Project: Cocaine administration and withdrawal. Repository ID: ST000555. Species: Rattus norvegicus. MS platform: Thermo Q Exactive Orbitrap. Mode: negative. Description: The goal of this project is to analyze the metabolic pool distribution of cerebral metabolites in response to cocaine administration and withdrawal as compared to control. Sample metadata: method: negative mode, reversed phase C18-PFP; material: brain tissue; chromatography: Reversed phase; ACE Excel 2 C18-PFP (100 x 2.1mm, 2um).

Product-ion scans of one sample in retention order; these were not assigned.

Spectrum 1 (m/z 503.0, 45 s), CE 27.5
<mzs>160.9 179.0 221.0 262.2 263.0 280.3 281.0 340.9 425.0 443.1 484.9</mzs>
<intensities>54 129 195 25 137 46 219 107 999 39 588</intensities>

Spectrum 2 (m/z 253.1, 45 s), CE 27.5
<mzs>87.0 89.0 91.1 100.9 106.7 113.0 119.0 124.9 131.0 142.9 149.0 151.1 154.1 160.9 179.0</mzs>
<intensities>45 277 119 386 26 276 363 35 115 427 68 98 24 499 999</intensities>

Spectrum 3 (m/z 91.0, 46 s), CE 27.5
<mzs>58.9 71.0 88.9 91.1</mzs>
<intensities>20 27 18 999</intensities>

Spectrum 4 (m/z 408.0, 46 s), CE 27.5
<mzs>154.0</mzs>
<intensities>999</intensities>

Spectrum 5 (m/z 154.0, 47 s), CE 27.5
<mzs>72.0 92.9 108.0 109.0 110.1 118.0 136.0 136.9 154.0</mzs>
<intensities>6 20 15 23 30 12 254 287 999</intensities>

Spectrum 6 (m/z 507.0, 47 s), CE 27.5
<mzs>253.1</mzs>
<intensities>999</intensities>

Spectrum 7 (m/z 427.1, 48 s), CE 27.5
<mzs>131.0 173.0</mzs>
<intensities>60 999</intensities>

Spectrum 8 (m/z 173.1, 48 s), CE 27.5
<mzs>113.1 129.1 131.0 155.0 173.1</mzs>
<intensities>23 24 999 62 303</intensities>

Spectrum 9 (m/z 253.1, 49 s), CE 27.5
<mzs>85.1 87.0 89.0 90.9 101.0 113.0 119.0 125.0 131.0 143.0 149.0 150.5 151.1 161.0 179.0</mzs>
<intensities>37 61 322 186 517 325 319 43 102 358 76 41 175 763 999</intensities>

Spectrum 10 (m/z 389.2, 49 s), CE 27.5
<mzs>165.0 285.1 328.0 372.0</mzs>
<intensities>511 325 182 999</intensities>

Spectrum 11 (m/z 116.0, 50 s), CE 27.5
<mzs>116.0</mzs>
<intensities>999</intensities>

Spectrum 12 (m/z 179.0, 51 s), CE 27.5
<mzs>136.0 137.1 143.0 151.0 161.0 179.0</mzs>
<intensities>358 26 18 14 33 999</intensities>

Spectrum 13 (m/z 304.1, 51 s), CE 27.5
<mzs>110.0 149.0 178.0 180.0 206.1 222.0 224.0 225.0 260.0</mzs>
<intensities>129 50 25 28 22 58 999 97 38</intensities>

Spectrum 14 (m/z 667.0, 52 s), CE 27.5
<mzs>221.1 280.9 323.1 324.2 340.9 342.0 383.1 424.9 425.8 503.0 504.0 545.2 546.3 587.1 588.1 604.9 606.0</mzs>
<intensities>43 24 113 47 736 250 29 170 99 999 604 55 77 71 110 127 136</intensities>

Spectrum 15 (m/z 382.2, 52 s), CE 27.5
<mzs>115.0 134.0 206.0 207.0 232.0 250.0 251.1 266.1 364.0</mzs>
<intensities>38 134 999 82 25 294 30 125 53</intensities>

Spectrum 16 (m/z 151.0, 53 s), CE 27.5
<mzs>108.0 151.1</mzs>
<intensities>38 999</intensities>

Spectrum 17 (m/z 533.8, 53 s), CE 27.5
<mzs>382.1</mzs>
<intensities>999</intensities>

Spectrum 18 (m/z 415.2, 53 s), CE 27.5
<mzs>124.9 131.0 143.0 161.0 179.0 185.0 221.1 235.1 253.1 262.0 263.1 280.7 323.0 341.0</mzs>
<intensities>20 38 208 178 999 32 290 137 402 172 56 76 52 74</intensities>

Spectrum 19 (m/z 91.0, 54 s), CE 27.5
<mzs>59.0 70.9 88.9 90.9</mzs>
<intensities>68 105 48 999</intensities>

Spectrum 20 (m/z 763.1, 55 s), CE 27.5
<mzs>221.0 280.8 323.1 341.0 346.1 347.1 383.1 424.8 442.9 485.2 503.0 545.1 587.2 601.3 604.5 665.2 666.3 703.2 745.2 746.4</mzs>
<intensities>40 69 175 805 999 151 241 147 75 78 557 842 495 204 31 678 102 60 459 36</intensities>

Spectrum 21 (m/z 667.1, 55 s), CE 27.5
<mzs>221.2 262.8 280.9 323.1 324.1 340.9 342.0 383.1 384.2 407.3 412.9 425.0 425.9 442.8 443.9 485.1 486.1 503.0 504.0 545.2 546.2 587.1 588.0 604.9 606.0 647.0 648.1</mzs>
<intensities>81 24 43 124 33 599 195 407 85 22 30 153 34 181 60 370 55 999 515 45 34 96 77 78 64 26 40</intensities>

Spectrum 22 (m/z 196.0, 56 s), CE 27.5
<mzs>72.0 109.1 134.1 135.0 152.0 176.9 179.0</mzs>
<intensities>34 26 99 338 590 22 999</intensities>

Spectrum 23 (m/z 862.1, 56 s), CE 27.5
<mzs>341.0 383.1 424.9 443.0 503.1 545.3 587.0 604.5 605.1 646.7 665.1 763.2</mzs>
<intensities>110 55 31 54 387 45 184 29 88 28 999 21</intensities>

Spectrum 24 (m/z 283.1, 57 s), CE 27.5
<mzs>150.9 152.0</mzs>
<intensities>999 32</intensities>

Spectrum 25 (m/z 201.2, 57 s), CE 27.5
<mzs>156.0 157.1 183.0</mzs>
<intensities>999 33 27</intensities>

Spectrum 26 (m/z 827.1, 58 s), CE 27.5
<mzs>323.1 341.1 424.8 443.0 502.4 503.0 545.2 587.1 604.9 665.0 707.3 749.1 767.0 809.1</mzs>
<intensities>769 152 39 48 51 510 283 387 253 999 256 452 220 60</intensities>

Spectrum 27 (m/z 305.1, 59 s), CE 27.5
<mzs>110.9</mzs>
<intensities>999</intensities>

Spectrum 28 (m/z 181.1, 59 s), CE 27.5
<mzs>122.0 137.2 137.9 139.1 180.9</mzs>
<intensities>41 76 645 36 999</intensities>

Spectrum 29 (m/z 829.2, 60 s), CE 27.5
<mzs>323.1 324.1 340.9 342.0 424.8 425.7 503.0 504.0 545.2 546.3 587.0 588.1 604.9 606.0 665.0 666.0 707.2 708.3 749.1 750.1 766.9 768.1 810.1</mzs>
<intensities>248 96 259 78 69 26 554 298 166 123 167 162 256 234 999 777 88 107 107 166 112 81 31</intensities>

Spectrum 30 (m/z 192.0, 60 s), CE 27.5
<mzs>147.9</mzs>
<intensities>999</intensities>

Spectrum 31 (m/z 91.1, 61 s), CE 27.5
<mzs>59.0 71.0 88.9 90.9</mzs>
<intensities>65 88 44 999</intensities>

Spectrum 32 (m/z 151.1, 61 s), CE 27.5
<mzs>50.2 100.0 123.1 136.1 150.9</mzs>
<intensities>320 276 7 16 999</intensities>

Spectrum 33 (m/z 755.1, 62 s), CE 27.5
<mzs>273.0 408.1 409.1 426.0 488.1 620.0</mzs>
<intensities>66 999 70 66 31 25</intensities>

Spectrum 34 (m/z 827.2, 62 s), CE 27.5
<mzs>323.0 340.9 383.1 442.8 485.1 503.0 545.2 586.3 587.1 604.9 664.6 665.2 707.2 748.5 749.2 766.9</mzs>
<intensities>22 106 70 127 71 614 41 28 143 49 102 999 147 47 350 220</intensities>

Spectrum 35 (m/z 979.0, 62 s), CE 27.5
<mzs>323.2 502.9 586.9 604.9 665.0 707.3 749.4 767.0 827.1 828.1 829.1</mzs>
<intensities>103 73 45 37 225 24 32 47 999 34 29</intensities>

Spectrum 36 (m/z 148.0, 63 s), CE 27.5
<mzs>100.0 119.9 128.9 130.0 148.0</mzs>
<intensities>506 14 42 13 999</intensities>

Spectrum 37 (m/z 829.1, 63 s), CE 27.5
<mzs>323.1 324.1 340.9 342.0 383.1 442.9 485.2 502.9 504.0 545.2 546.3 587.0 588.0 604.9 605.9 665.0 666.1 707.2 708.3 749.1 750.1 767.0 768.0 809.2 810.2</mzs>
<intensities>349 67 70 21 27 93 25 444 192 88 35 183 104 124 30 999 486 81 54 230 158 187 106 34 25</intensities>

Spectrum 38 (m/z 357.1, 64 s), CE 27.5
<mzs>277.0 278.1</mzs>
<intensities>999 123</intensities>

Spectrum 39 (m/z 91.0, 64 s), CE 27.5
<mzs>58.9 70.9 88.9 91.0</mzs>
<intensities>77 94 38 999</intensities>

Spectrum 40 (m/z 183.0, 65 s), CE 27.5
<mzs>165.0</mzs>
<intensities>999</intensities>
